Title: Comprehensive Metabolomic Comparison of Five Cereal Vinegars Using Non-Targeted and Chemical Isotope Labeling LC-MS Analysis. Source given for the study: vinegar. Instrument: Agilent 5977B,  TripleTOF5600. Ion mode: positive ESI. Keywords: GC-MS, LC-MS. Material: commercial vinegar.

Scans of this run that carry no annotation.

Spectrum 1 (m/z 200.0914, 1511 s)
182.1186:98 128.9519:51 126.0901:88 117.9394:91 84.0800:96 72.9402:100 71.9305:61 56.0549:33 55.9377:79 54.9515:25

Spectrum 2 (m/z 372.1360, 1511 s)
356.0670:62 282.0591:13 281.0521:15 269.9838:15 268.0002:100 267.0012:45 251.9642:39 250.9731:15 98.9847:20 73.0476:26

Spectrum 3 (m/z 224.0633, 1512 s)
208.0312:100 192.0021:90 191.0011:17 190.0154:8 165.9891:13 163.9703:14 161.9587:16 136.9282:10 118.9178:12 116.0001:12

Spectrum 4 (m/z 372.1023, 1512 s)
356.0709:63 282.0478:22 267.9998:100 266.9947:29 266.0189:30 251.9678:71 250.9670:32 222.9373:24 98.9843:21 73.0490:38

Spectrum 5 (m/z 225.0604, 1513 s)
209.0308:100 207.0312:5 192.9990:53 177.9803:4 135.0102:17 120.9934:7 105.0328:15 101.9505:12 90.9078:5 77.0411:7

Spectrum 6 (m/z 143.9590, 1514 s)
128.0510:40 98.9631:35 98.0946:21 84.9597:100 71.9526:59 70.0702:47 58.9435:30 57.9372:98 56.9692:24 55.0562:36

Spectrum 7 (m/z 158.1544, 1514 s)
116.9886:40 116.9780:100 115.0566:40 112.1153:26 91.0558:35 72.9895:79 72.9359:63 63.0061:29 60.9898:58 57.9396:19

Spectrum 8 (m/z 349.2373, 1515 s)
272.9893:26 204.8413:9 149.0282:14 139.0143:23 98.9880:15 98.9786:4 91.0563:100

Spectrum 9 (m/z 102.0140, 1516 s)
74.0986:38 72.0852:13 65.9642:3 61.0090:4 60.9871:43 59.0491:3 58.0683:100 57.0775:4 57.0621:5 56.9658:4

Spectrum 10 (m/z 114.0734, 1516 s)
79.0602:4 73.0584:5 73.0492:12 72.9385:100 71.9308:5 68.0598:3 67.0572:6 56.9693:5 55.9369:31 55.0586:8

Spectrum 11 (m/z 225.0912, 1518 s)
209.0297:100 193.0005:73 191.0081:5 190.9947:6 177.9748:9 166.9847:11 164.9664:10 162.9532:5 135.0151:7 105.0298:5

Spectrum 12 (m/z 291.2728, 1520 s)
291.2761:100 243.2489:67 204.8881:12 203.8880:4 186.8976:4 156.8816:4 149.0281:7 88.0760:21 84.9583:11 71.0880:4

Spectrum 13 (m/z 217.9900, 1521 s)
200.1267:100 182.1194:12 156.1012:17 138.0939:3 128.1099:5 110.0962:3 84.0819:27 83.0514:4 70.0659:5 55.0615:6

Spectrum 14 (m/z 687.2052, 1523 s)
687.2104:100 432.0786:39 431.0866:39 430.0879:24 357.0804:16 356.0788:15 344.0180:18 343.0124:24 341.0198:26 207.0329:18

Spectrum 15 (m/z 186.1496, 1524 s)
168.1036:18 114.0534:19 97.9704:44 85.0304:11 84.9605:100 84.0451:9 72.9385:9 71.9531:10 56.9457:56 55.9380:16

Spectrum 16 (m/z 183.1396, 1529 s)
141.9606:18 115.0546:39 98.9844:22 97.9689:63 96.9376:15 80.9754:16 77.0397:32 72.9385:12 56.9450:100 55.9371:32

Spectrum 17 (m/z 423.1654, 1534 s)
423.1689:100 341.1892:3 295.2045:5 261.0504:4 257.1241:48 244.7913:6 214.9121:4 204.9288:5 189.0376:10 189.0240:17

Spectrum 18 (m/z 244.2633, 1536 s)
226.1936:91 226.1289:69 208.1606:66 170.0914:59 156.8844:38 84.0800:56 77.0423:100 57.0706:46 56.9440:86 55.9412:51

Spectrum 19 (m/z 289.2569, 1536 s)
289.2527:100 271.2476:14 247.8869:18 201.8866:70 201.8759:16 173.9646:15 159.0038:14 127.8822:47 102.0581:17 84.9617:27

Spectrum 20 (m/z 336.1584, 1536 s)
290.1502:100 262.1558:15 172.0888:9 171.1086:9 171.0946:11 171.0760:7 170.0982:10 143.0837:10 128.0611:14 115.0568:8

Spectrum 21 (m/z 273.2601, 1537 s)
273.2591:44 255.2524:100 255.2317:29 213.2298:7 156.8924:9 128.1086:11 121.0237:3 105.0437:2 84.9584:20

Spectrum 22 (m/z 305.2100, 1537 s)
222.8569:27 217.8605:100 201.1693:38 173.8679:59 160.8565:23 144.8594:62 143.8529:27 127.8635:35 72.9409:46 55.9397:47

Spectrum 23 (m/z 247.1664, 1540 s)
172.8575:45 170.9976:84 157.0525:30 140.9845:100 124.0885:66 98.9759:34 94.9800:34 84.9604:31 72.9416:33 56.9681:34

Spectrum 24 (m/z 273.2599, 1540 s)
273.2608:24 255.2538:100 228.1891:5 214.9132:5 201.0483:8 197.0740:5 143.0897:8 137.0587:8 105.0683:5 101.0798:10

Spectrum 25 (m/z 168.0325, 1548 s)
150.0550:20 145.0204:18 127.0044:100 94.0638:20 85.9629:15 84.9613:45 82.9821:13 71.9534:27 71.0616:23 56.9675:12

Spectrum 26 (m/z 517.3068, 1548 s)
517.3002:56 369.2304:6 301.1404:85 301.1262:100 255.1480:14 255.1227:69 239.1005:4 127.0096:6 127.0039:19

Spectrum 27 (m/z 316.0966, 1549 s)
283.0365:26 227.0287:15 214.9211:37 214.9079:16 199.0422:29 198.0325:21 187.9652:14 100.9312:100 72.9388:22 55.9394:29

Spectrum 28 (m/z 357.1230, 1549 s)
270.1020:22 240.0789:100 227.0372:81 187.9791:28 187.9730:19 170.9816:26 142.9828:28 115.0384:51 87.0473:18 55.9347:18

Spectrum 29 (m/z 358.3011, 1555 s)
341.0934:100 265.0672:4 215.0979:5 215.0316:5 165.0785:7 153.0738:6 152.0657:17 115.0388:16 87.0402:11 65.0399:4

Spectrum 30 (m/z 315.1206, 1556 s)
282.0515:51 266.0271:100 249.9965:65 232.8870:31 207.0240:88 169.8632:27 158.8905:39 151.0298:75 84.9592:94 58.0658:47
